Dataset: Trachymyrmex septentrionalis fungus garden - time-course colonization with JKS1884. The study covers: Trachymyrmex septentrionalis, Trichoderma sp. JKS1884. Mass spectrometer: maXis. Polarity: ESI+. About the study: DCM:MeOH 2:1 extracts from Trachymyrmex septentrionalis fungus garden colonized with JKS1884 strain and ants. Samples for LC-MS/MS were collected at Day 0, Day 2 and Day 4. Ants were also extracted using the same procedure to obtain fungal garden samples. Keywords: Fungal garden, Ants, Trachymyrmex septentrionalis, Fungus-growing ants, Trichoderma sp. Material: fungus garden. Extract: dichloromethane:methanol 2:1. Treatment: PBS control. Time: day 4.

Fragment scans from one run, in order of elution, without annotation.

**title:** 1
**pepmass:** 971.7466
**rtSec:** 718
peak_mz	Abundance
207.1010	12
337.2360	13
377.1477	9
403.2918	13
447.2775	12
475.2995	12
527.3659	10
559.3889	9
599.3937	10
601.5132	17
621.4895	18
623.4919	25
669.4850	23
670.4766	10
671.4865	10
687.4803	66
688.4816	36
729.5250	14
769.5833	9
823.6030	13
824.6127	14
841.6215	65
842.6067	17
843.6243	12
903.7405	100
904.7545	60
905.7544	25
971.7536	80

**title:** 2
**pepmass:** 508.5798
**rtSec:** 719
peak_mz	Abundance
256.2996	3
284.3291	2
338.3808	1
356.3869	16
357.3870	2
506.5516	1
508.5789	100

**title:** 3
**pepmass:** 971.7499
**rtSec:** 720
peak_mz	Abundance
161.1363	9
377.1591	7
433.2437	7
475.2988	7
487.3810	9
504.3729	8
559.4025	10
573.3771	8
603.3883	14
604.3898	8
621.4821	8
639.4919	7
669.4769	25
670.4689	15
671.4630	8
687.4810	46
688.4910	16
699.4705	9
768.6184	15
823.5955	15
830.6185	9
841.6230	35
842.6252	22
903.7365	100
904.7366	54
905.6960	7
905.7578	21
971.7457	43

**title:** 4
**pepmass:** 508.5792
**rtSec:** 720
peak_mz	Abundance
256.3022	3
257.3053	1
272.2923	1
284.3305	3
285.3342	1
338.3756	3
340.3871	1
356.3860	14
357.3904	3
506.5689	1
508.5781	100

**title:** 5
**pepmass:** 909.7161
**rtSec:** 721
peak_mz	Abundance
181.0486	4
207.1026	5
335.2168	4
501.3491	10
525.3477	10
573.3820	7
575.5034	6
669.5002	5
740.5845	4
769.5972	5
780.6221	11
781.5925	100
782.5972	40
783.6082	35
784.6043	10
821.6227	7
825.6517	8
891.7053	9
892.7160	6
895.7287	5
909.7181	29

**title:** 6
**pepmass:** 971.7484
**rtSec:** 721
peak_mz	Abundance
253.0713	7
377.1638	8
405.2219	11
417.3000	7
527.3622	11
528.3832	7
543.3563	8
557.3794	10
601.5191	8
602.5286	7
603.3835	8
623.4908	13
642.4843	10
658.4915	8
669.4676	8
687.4785	30
688.4937	8
690.4921	7
699.4772	7
713.4878	7
825.6229	7
841.6198	21
842.6072	15
903.7405	100
904.7523	59
905.7473	25
906.7498	9
971.7401	30

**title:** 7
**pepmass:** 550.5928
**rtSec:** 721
peak_mz	Abundance
123.1162	2
168.1768	2
239.2334	2
267.2667	13
270.2746	2
282.3135	3
284.3335	6
296.3300	41
297.3380	7
298.3074	12
300.3203	14
338.3779	2
341.3931	2
356.3834	8
534.5892	6
535.5571	2
548.6015	6
550.5924	100

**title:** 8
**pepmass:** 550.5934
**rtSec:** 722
peak_mz	Abundance
109.1001	2
181.0864	2
239.2320	3
267.2720	7
268.2586	2
268.3126	2
282.3266	2
284.3225	4
285.3490	2
296.3280	39
297.3335	4
298.3138	6
299.3455	2
300.3246	7
308.3400	2
340.3804	2
356.3870	4
357.3843	2
363.2092	2
366.3792	2
415.3743	2
463.2571	2
534.5888	7
535.5842	3
548.5665	2
548.6114	6
550.5936	100

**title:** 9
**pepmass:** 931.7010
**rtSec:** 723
peak_mz	Abundance
207.1003	23
277.2119	13
333.2036	10
335.2242	9
525.3558	15
527.3759	11
597.4883	13
598.5125	11
599.5023	12
600.4984	16
601.5114	20
602.5133	13
614.4885	8
615.4961	11
621.4815	11
623.5052	9
653.4654	15
693.4960	8
803.5764	52
804.5876	30
805.6143	15
806.6225	21
807.6073	100
808.6096	33
823.6426	8
845.6235	16
913.6865	9
931.7083	22

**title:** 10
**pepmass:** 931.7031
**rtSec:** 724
peak_mz	Abundance
207.0971	11
243.2080	18
333.2029	16
335.2226	11
473.3008	9
485.3586	18
525.3503	17
527.3629	15
599.5003	21
601.5159	14
602.5350	15
615.5015	11
651.4365	10
653.4767	9
680.4858	15
682.5032	9
695.5182	9
795.6103	10
803.5851	57
804.5787	28
805.6043	18
806.6219	14
807.6118	100
808.6081	31
845.6186	14
847.6414	14
885.6682	10
931.7075	25

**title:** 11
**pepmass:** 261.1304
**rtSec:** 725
peak_mz	Abundance
118.9643	6
125.0796	6
138.1027	6
164.1242	5
167.0726	5
173.0923	6
179.0945	5
208.9979	6
259.1187	16
261.1317	100

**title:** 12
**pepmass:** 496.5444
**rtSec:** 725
peak_mz	Abundance
282.3134	8
284.3323	9
300.3248	100
301.3275	20
494.5618	57

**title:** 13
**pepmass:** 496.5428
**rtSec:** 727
peak_mz	Abundance
127.1520	4
268.2922	6
282.3181	8
300.3225	100
301.3287	20
308.8066	4
318.7887	5
336.7990	8
343.8217	6
354.8118	7
381.8033	4
426.7955	10
494.5634	65

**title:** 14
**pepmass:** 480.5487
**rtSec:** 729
peak_mz	Abundance
111.0077	1
131.0133	1
139.0778	1
147.0827	1
165.1619	1
186.2188	1
195.1341	1
225.0344	1
228.2267	1
228.2700	4
256.3022	6
284.3347	1
310.0947	1
310.3462	6
328.3001	1
328.3551	17
329.3619	2
340.3879	1
356.3901	3
357.3911	1
396.7537	1
422.8144	1
478.4648	2
478.5392	3
480.5497	100

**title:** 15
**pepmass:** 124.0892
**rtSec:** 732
peak_mz	Abundance
106.0667	7
107.0636	14
108.0686	6
110.0469	5
110.0871	7
122.0940	6
124.0888	100

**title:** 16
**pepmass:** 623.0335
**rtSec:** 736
peak_mz	Abundance
267.9373	5
269.9386	6
287.9481	4
289.9382	9
290.9286	7
291.9375	5
311.9455	6
331.9566	9
351.9593	10
354.9333	5
373.9673	7
391.9761	8
393.9682	16
413.9755	19
415.9719	15
416.9586	6
435.9864	6
455.9866	17
457.9774	6
475.9899	24
477.9873	47
479.0023	5
520.0025	5
540.0049	93
541.0058	10
558.0162	27
559.0277	5
623.0320	100

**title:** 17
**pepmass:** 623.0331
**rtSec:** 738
peak_mz	Abundance
245.9346	4
269.9373	5
285.9477	4
289.9433	6
290.9261	6
329.9581	6
331.9501	15
333.9437	6
351.9555	7
353.9588	7
391.9762	4
393.9687	21
413.9776	10
414.9729	4
415.9714	19
455.9877	22
457.9852	5
475.9934	23
477.9874	43
540.0052	100
541.0056	10
558.0186	26
623.0297	81

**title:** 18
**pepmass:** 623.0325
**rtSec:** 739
peak_mz	Abundance
125.9965	4
269.9358	7
270.9810	4
289.9424	9
290.9263	8
291.9428	8
329.9635	4
331.9521	5
333.9449	5
351.9613	11
352.9509	4
353.9531	8
393.9669	23
411.9842	5
413.9767	13
415.9703	15
455.9868	21
457.9854	5
475.9910	18
476.9966	4
477.9899	33
478.9893	5
493.9974	4
540.0056	92
541.0091	13
558.0148	37
559.0253	4
623.0317	100

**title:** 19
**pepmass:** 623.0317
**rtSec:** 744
peak_mz	Abundance
287.9491	6
289.9404	9
290.9264	5
291.9399	7
311.9436	4
331.9539	13
351.9599	8
373.9648	5
393.9701	17
395.9618	5
413.9745	14
415.9721	15
455.9867	20
457.9820	8
475.9899	21
477.9859	38
478.9900	5
540.0037	100
541.0062	15
558.0131	28
559.0143	5
623.0297	93

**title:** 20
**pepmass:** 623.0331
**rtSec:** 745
peak_mz	Abundance
125.9937	4
269.9375	4
289.9425	7
290.9296	6
291.9366	5
329.9594	5
331.9534	13
333.9514	5
351.9606	10
353.9522	6
373.9647	6
393.9699	24
395.9695	5
413.9771	16
415.9703	17
455.9876	20
457.9847	5
475.9932	26
477.9872	42
478.9832	7
540.0053	99
541.0057	13
558.0148	31
559.0199	6
623.0323	100

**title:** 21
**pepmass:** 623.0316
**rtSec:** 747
peak_mz	Abundance
287.9471	5
289.9428	6
331.9529	11
351.9611	7
353.9555	5
393.9706	23
395.9664	5
413.9768	15
415.9723	12
455.9871	17
457.9842	7
475.9928	25
477.9888	39
478.9856	5
540.0057	100
541.0100	11
558.0165	33
623.0320	90

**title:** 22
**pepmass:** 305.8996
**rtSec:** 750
peak_mz	Abundance
101.9716	5
128.8730	7
131.9761	6
142.9687	6
158.8718	5
171.8999	4
172.8591	22
180.8880	5
190.8753	5
197.8905	8
198.8975	12
200.8729	4
202.8753	12
207.8993	7
208.8848	12
215.9058	7
218.8736	10
221.9157	9
224.8978	14
225.9001	12
226.8945	100
228.8931	6
235.8760	5
246.8621	7
249.9112	9
254.8879	29
282.8858	4
283.8857	7

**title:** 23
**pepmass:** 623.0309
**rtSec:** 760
peak_mz	Abundance
269.9389	4
287.9485	6
289.9438	5
290.9267	4
291.9381	4
311.9486	4
329.9560	4
331.9539	13
333.9485	4
351.9580	8
353.9559	5
373.9634	5
393.9698	24
395.9659	5
413.9764	15
415.9719	15
455.9870	17
457.9834	6
475.9933	22
477.9884	39
478.9886	4
540.0057	100
541.0102	11
558.0164	36
559.0196	5
623.0317	85

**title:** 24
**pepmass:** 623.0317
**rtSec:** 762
peak_mz	Abundance
289.9421	7
329.9577	4
331.9527	8
351.9579	8
373.9648	4
391.9740	4
393.9703	22
395.9667	5
413.9761	14
415.9701	13
455.9861	18
457.9827	6
475.9930	23
477.9881	36
478.9819	5
540.0045	93
541.0077	12
558.0148	30
623.0316	100

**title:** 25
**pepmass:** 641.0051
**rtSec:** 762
peak_mz	Abundance
207.9621	11
230.8941	11
232.8932	10
266.9105	10
282.8885	11
289.9341	14
335.1537	9
382.8081	11
410.8255	9
423.9706	10
445.7958	10
453.0676	10
459.1244	9
515.7459	10
540.0129	16
564.7068	9
590.4398	10
602.0290	100
603.0151	16
622.0078	12
622.0676	11
634.5607	11
641.0001	15

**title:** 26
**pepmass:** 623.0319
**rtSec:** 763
peak_mz	Abundance
269.9366	5
287.9481	4
289.9423	6
291.9369	4
331.9534	13
351.9602	9
353.9553	6
393.9692	23
395.9691	5
413.9753	13
415.9723	13
455.9872	22
457.9824	7
475.9929	24
477.9888	39
478.9860	5
540.0053	97
541.0086	12
558.0167	35
559.0188	4
623.0311	100

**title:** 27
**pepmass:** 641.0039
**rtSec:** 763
peak_mz	Abundance
133.9704	11
149.0623	11
198.8997	9
236.9412	11
251.0535	10
295.0485	9
300.9352	9
329.1750	9
331.9604	10
420.9529	9
473.1173	10
481.2094	10
486.0521	10
495.6855	11
498.8341	11
513.6971	9
519.3379	14
539.9922	12
543.2001	11
588.7435	9
593.9673	10
602.0276	100
622.0125	29
640.9993	17

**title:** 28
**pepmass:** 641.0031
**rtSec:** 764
peak_mz	Abundance
222.0210	8
250.9392	13
252.9378	7
318.9167	8
329.9766	9
354.9012	9
380.8739	8
381.9008	8
442.7305	7
465.0117	9
496.4012	11
513.2188	7
526.6393	7
538.0919	10
540.0060	9
582.0215	17
602.0214	100
603.0182	10
622.0356	22
638.7173	7

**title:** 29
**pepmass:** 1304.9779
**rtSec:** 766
peak_mz	Abundance
273.8089	6
282.8779	5
579.0405	5
622.0253	14
623.0157	8
683.9304	6
685.9474	14
701.9581	100
702.9644	13
703.9567	40
704.9505	14
711.9600	9
712.9699	8
724.9949	7
859.3078	7
890.0900	6
905.6249	7
916.4471	6
917.0826	8
927.0953	6
939.3389	5
958.8151	8
985.1890	6
986.7012	7
991.8572	8
1031.1893	10
1244.0905	7
1304.9845	37

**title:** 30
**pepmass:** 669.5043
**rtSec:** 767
peak_mz	Abundance
353.9548	5
477.9797	7
540.0030	15
602.0185	7
622.0284	100
623.0315	17

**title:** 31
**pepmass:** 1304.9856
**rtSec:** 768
peak_mz	Abundance
140.0717	5
158.9593	5
471.1525	6
480.9417	6
582.0165	6
622.0226	34
623.0349	12
627.7153	5
633.8215	5
683.9397	23
701.9666	100
702.9697	18
703.9692	36
704.9830	5
705.9598	5
739.9417	6
803.6974	5
870.2044	6
881.4647	6
915.5649	6
971.6002	6
997.5760	5
1089.2545	6
1139.6807	5
1224.5695	5
1304.9716	18

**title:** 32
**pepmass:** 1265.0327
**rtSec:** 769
peak_mz	Abundance
622.0396	10
644.0120	100
645.0142	17
646.0139	5

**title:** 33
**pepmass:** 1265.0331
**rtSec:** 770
peak_mz	Abundance
622.0259	10
623.0349	4
644.0120	100
645.0156	25
1091.1072	4

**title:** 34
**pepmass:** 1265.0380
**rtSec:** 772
peak_mz	Abundance
622.0293	14
644.0098	100
645.0009	15
646.0134	7

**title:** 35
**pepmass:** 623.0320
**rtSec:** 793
peak_mz	Abundance
287.9474	5
289.9436	6
290.9254	5
331.9535	14
333.9476	4
351.9604	9
353.9540	5
373.9644	4
393.9693	22
413.9755	15
415.9719	15
455.9862	21
457.9830	6
475.9924	23
477.9890	40
478.9906	6
540.0049	100
541.0085	12
558.0152	33
623.0309	96

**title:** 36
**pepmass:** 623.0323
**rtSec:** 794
peak_mz	Abundance
269.9363	4
287.9475	5
289.9419	8
291.9371	4
329.9569	4
331.9533	12
351.9618	10
353.9566	6
373.9636	5
393.9705	24
395.9659	5
413.9783	15
415.9726	16
455.9879	20
457.9852	6
475.9938	26
477.9897	42
478.9888	5
540.0064	100
541.0101	12
558.0171	39
559.0233	4
623.0323	90

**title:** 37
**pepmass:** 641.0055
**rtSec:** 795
peak_mz	Abundance
500.1282	14
540.0110	20
601.9666	13
602.0208	100
603.0125	24

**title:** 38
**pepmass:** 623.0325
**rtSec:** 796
peak_mz	Abundance
289.9428	7
290.9278	4
291.9381	5
331.9538	10
351.9598	8
352.9459	4
353.9555	5
393.9702	23
413.9769	15
415.9722	13
455.9872	19
457.9820	6
475.9941	19
477.9892	36
540.0058	100
541.0101	11
558.0158	31
623.0326	85

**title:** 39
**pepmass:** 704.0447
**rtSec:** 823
peak_mz	Abundance
100.1180	7
148.0005	5
360.8989	5
427.9914	6
467.9572	6
516.7682	5
518.0169	9
582.0241	6
602.0193	38
602.0605	13
603.0256	8
644.0094	100
645.0107	16

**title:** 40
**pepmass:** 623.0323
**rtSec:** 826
peak_mz	Abundance
287.9469	4
289.9442	6
290.9254	5
329.9565	4
331.9540	10
333.9505	5
351.9607	9
353.9552	5
373.9640	5
393.9703	23
395.9679	4
413.9759	15
415.9725	15
455.9860	21
457.9836	6
475.9922	23
477.9883	41
478.9851	5
540.0052	100
541.0068	10
558.0162	36
623.0310	87

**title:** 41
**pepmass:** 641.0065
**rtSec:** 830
peak_mz	Abundance
125.9937	13
198.9283	11
239.0843	11
313.0869	12
511.0062	12
539.9884	14
602.0231	100
603.0482	14

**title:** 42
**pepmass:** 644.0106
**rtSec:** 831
peak_mz	Abundance
256.8341	7
278.0540	8
333.9479	6
403.2395	8
492.3540	7
508.2229	6
582.0237	7
595.9689	6
602.0162	21
603.0293	11
644.0185	100
